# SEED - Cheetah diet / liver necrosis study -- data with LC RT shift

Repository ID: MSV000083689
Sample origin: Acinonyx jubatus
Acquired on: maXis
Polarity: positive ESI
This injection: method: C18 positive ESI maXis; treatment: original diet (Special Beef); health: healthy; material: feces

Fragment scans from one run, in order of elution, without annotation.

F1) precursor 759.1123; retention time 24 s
strong (>30%): 121.0643 622.0288
medium (5-30%): 138.0906 623.0317
weak (<5%): 122.0675 540.0076 624.0356

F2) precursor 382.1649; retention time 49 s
strong (>30%): 184.0280 202.0384 220.0492
medium (5-30%): 156.0326 174.0441 185.0313 203.0421 283.0970
weak (<5%): 84.9604 138.0226 192.0525 221.0530 284.1006 301.1078

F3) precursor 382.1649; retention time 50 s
strong (>30%): 184.0276 202.0385
medium (5-30%): 84.9598 156.0329 174.0436 185.0314 203.0408 220.0485 283.0964
weak (<5%): 138.0234 192.0528 255.1001 284.0994 301.1076

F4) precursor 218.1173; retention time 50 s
strong (>30%): 122.0575 137.0594 146.0648 156.0323 174.0432
medium (5-30%): 82.0637 100.0752 119.0476 128.0540 130.0635 132.0453 138.0218 156.0085 192.0554
weak (<5%): 129.0544 138.0623 139.0556 153.9933 157.0370 158.0585 172.0034 178.0881 185.9869 190.0200 196.0431

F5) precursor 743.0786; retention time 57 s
strong (>30%): 622.0283
medium (5-30%): 105.0706 122.0966 623.0314 644.0087
weak (<5%): 106.0722 540.0049 621.9351 624.0446 645.0154

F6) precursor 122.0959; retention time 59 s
strong (>30%): 77.0387 79.0542 103.0539 105.0695
medium (5-30%): 95.0488 104.0583 105.0441 106.0727
weak (<5%): 78.0434 80.0586 81.0330

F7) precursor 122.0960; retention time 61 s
strong (>30%): 77.0384 79.0543 103.0538 105.0694
medium (5-30%): 80.0577 95.0489 104.0577 105.0471 106.0725
weak (<5%): 81.0324

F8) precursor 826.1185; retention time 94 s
strong (>30%): 188.0700 622.0305
medium (5-30%): 146.0602 189.0729 205.0964 623.0332
weak (<5%): 624.0325

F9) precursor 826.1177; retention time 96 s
strong (>30%): 622.0299
medium (5-30%): 188.0707 205.0972 623.0342
weak (<5%): 146.0594 189.0746 624.0385

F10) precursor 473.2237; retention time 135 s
strong (>30%): 195.0768 223.0708
medium (5-30%): 116.0695 166.0533 196.0755 224.0742 294.1436 322.1366
weak (<5%): 70.0649 133.0752 225.0748 232.1408 295.1402

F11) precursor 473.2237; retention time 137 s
strong (>30%): 195.0764 223.0708
medium (5-30%): 116.0698 196.0775 224.0748 294.1468 322.1384
weak (<5%): 161.0718 213.0847 227.1073 241.0789 278.1508 295.1497 375.1938

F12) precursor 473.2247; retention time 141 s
strong (>30%): 195.0762 223.0707
medium (5-30%): 116.0702 196.0793 224.0739 294.1443 322.1399
weak (<5%): 70.0649 122.0603 166.0509 213.0864 232.1435 260.1253 375.1891

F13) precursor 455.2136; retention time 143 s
strong (>30%): 195.0754 223.0710
medium (5-30%): 70.0645 116.0714 117.0730 161.0701 179.0825 187.1080 196.0807 224.0717 258.1439 294.1422 322.1418
weak (<5%): 86.0608 114.0658 129.1008 132.0643 133.0689 141.1020 149.0719 167.0791 169.0962 173.1302 183.1125 188.1129 195.0332 200.1095 203.0987 214.0851 225.0822 232.1415 237.1210 240.1391 268.1176 270.1122 295.1444

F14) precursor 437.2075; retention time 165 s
strong (>30%): 195.0764 223.0712
medium (5-30%): 116.0690 196.0786 224.0751
weak (<5%): 122.0610 133.0768 161.0702 166.0510 167.0809 179.0796 225.0734 232.1463 294.1433 322.1391

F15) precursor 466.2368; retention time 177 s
strong (>30%): 120.0802 136.0743 227.1125 244.1396 358.1833
medium (5-30%): 116.0724 129.1040 130.0889 147.1133 155.0822 164.0855 174.0536 184.0695 185.0919 187.1436 193.0981 195.0789 204.0639 204.1335 212.0678 215.1375 223.0721 228.1199 229.0936 245.1406 262.1550 271.1684 299.0965 299.1461 313.1245 328.1138 330.1889 351.2046 359.1814 463.2429 464.2574

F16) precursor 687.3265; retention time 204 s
strong (>30%): 159.0578 267.1150 293.0945 392.1640
medium (5-30%): 104.0526 132.1009 162.0553 189.0666 206.1166 211.1462 222.0926 231.1694 234.1119 235.1158 261.1222 268.1163 276.0695 288.1376 294.0992 295.0948 393.1679 456.7200 523.2590 541.2694
weak (<5%): 72.0803 116.0689 136.0771 146.0615 173.0926 207.1193 219.1111 233.1294 248.0705 257.1499 262.1214 335.1917

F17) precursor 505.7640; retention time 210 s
strong (>30%): 255.0650
medium (5-30%): 120.0796 256.0680
weak (<5%): 70.0660 86.0943 129.1003 136.0766 147.1150 173.1287 185.1634 199.1783 201.1218 215.1376 227.0703 258.1447 267.1471 277.1203 343.1638 373.2076

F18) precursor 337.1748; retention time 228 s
strong (>30%): 136.0744 164.0702
medium (5-30%): 121.0668 124.0743 165.0722 182.0816 190.0309 236.0364
weak (<5%): 125.0813 137.0760 157.1000 181.1005

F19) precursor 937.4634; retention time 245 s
strong (>30%): 841.4118 842.4230
medium (5-30%): 217.1370 229.0943 343.1314 553.1979 570.2369 724.3680 744.3608 843.3984 916.4473 917.3971 934.4434
weak (<5%): 689.3129 769.2890 918.3926

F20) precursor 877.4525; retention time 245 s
strong (>30%): 279.1329 351.2046 629.3292
medium (5-30%): 187.1069 226.1558 252.1334 280.1384 285.1341 323.2102 352.2070 532.2772 630.3311 631.3347 700.2656 799.3368
weak (<5%): 70.0639 86.0943 110.0686 169.1378 227.0853 257.1401 280.0964 281.1362 284.1577 286.1483 301.1210 381.1688 464.2917 528.2191 630.2361 676.4336 683.2427 701.2746 742.4260 771.3331 800.3374

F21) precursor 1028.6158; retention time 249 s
strong (>30%): 326.2433 604.3106
medium (5-30%): 147.0795 213.1616 226.1129 261.1261 340.1597 487.2334 586.3004 587.2815 605.3181 606.3108 703.3676 1028.6155

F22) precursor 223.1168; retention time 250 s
strong (>30%): 174.0908 202.1221
medium (5-30%): 95.0614 126.0240 127.0326 145.0889 146.0583 159.0672 159.1030 170.0729 172.0774 173.0823 175.0941 187.0970 188.1074 203.1251 205.0550 220.0788
weak (<5%): 84.9584 94.0652 99.0137 124.0078 125.0181 130.0641 131.0711 144.0809 146.0945 147.0685 158.0960 160.0770 176.0516 185.0994 186.0902 189.1073 191.0731 216.1369

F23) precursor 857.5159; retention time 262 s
strong (>30%): 215.1384 512.2902 530.3025 531.3074 643.3859
medium (5-30%): 185.1251 216.1389 217.1365 245.1318 286.1751 287.1822 328.1708 328.2228 346.1799 381.2540 389.2214 399.2106 399.2617 400.2627 417.2157 418.2160 419.2137 441.2514 442.2578 459.2665 485.2733 502.3047 512.3384 513.2974 532.3002 615.3940 625.3721 626.3848 644.3892 855.5267 857.5225

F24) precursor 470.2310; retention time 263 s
strong (>30%): 345.1438
medium (5-30%): 162.1105 166.0490 170.0927 171.0962 180.1031 197.1456 241.1287 333.2238 346.1476 347.1450 369.2411 378.1524 449.3120 450.3208 467.3164 468.3217 470.2276
weak (<5%): 85.0270 109.0757 131.0882 169.1025 242.1376 242.1592 303.1675 311.2014 317.1523 318.1015 327.1609 351.2361 359.0940 405.3232 406.3256 432.2891 467.2693

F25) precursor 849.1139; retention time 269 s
strong (>30%): 271.0594 345.0288 363.0392 579.0604 580.0624 597.0696
medium (5-30%): 272.0643 309.0082 327.0173 346.0326 364.0381 464.2840 565.0748 581.0677 598.0719
weak (<5%): 310.0085 328.0233 437.0385 444.0269 444.5375 465.2807 566.0692 599.0782

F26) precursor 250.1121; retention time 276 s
strong (>30%): 134.0446 182.0496
medium (5-30%): 79.0552 152.0574 165.0233 167.0237 184.0497 189.1169 194.0463 204.1401
weak (<5%): 135.0486 153.0210 161.0828

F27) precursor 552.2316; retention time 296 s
strong (>30%): 395.2252 413.2359 431.2474 493.1922 511.2040
medium (5-30%): 147.1153 201.1621 393.2132 396.2299 397.2345 411.2195 414.2409 429.2231 491.1785 494.1980 495.1972 509.1898 512.2101 513.2105 527.1997 549.3405
weak (<5%): 95.0862 109.1006 216.1808 221.1119 237.0804 355.2679 394.2110 399.1185 409.1943 412.2169 415.2496 426.3199 432.2516 510.1904 550.3637

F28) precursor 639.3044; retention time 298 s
strong (>30%): 301.1545 429.1646 431.1797 516.2322
medium (5-30%): 124.0746 167.0894 209.1283 223.1083 257.1383 271.1476 288.1465 289.1501 302.1576 303.1325 303.1761 327.1325 328.1365 329.1512 353.1520 371.1607 372.1609 401.1623 413.1729 430.1694 432.1828 517.2371 591.2932 602.0274 603.2731
weak (<5%): 289.1149 385.1671 414.1724

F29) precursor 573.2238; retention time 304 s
strong (>30%): 448.1392
medium (5-30%): 166.0860 283.0602 449.1428 450.1437
weak (<5%): 164.9198 167.0873 180.1015 284.0642

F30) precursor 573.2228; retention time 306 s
strong (>30%): 448.1400
medium (5-30%): 166.0869 283.0590 449.1439 450.1467
weak (<5%): 124.0731 164.9226 167.0913 180.1046 284.0641 291.1698 430.1354 451.1565 571.2638
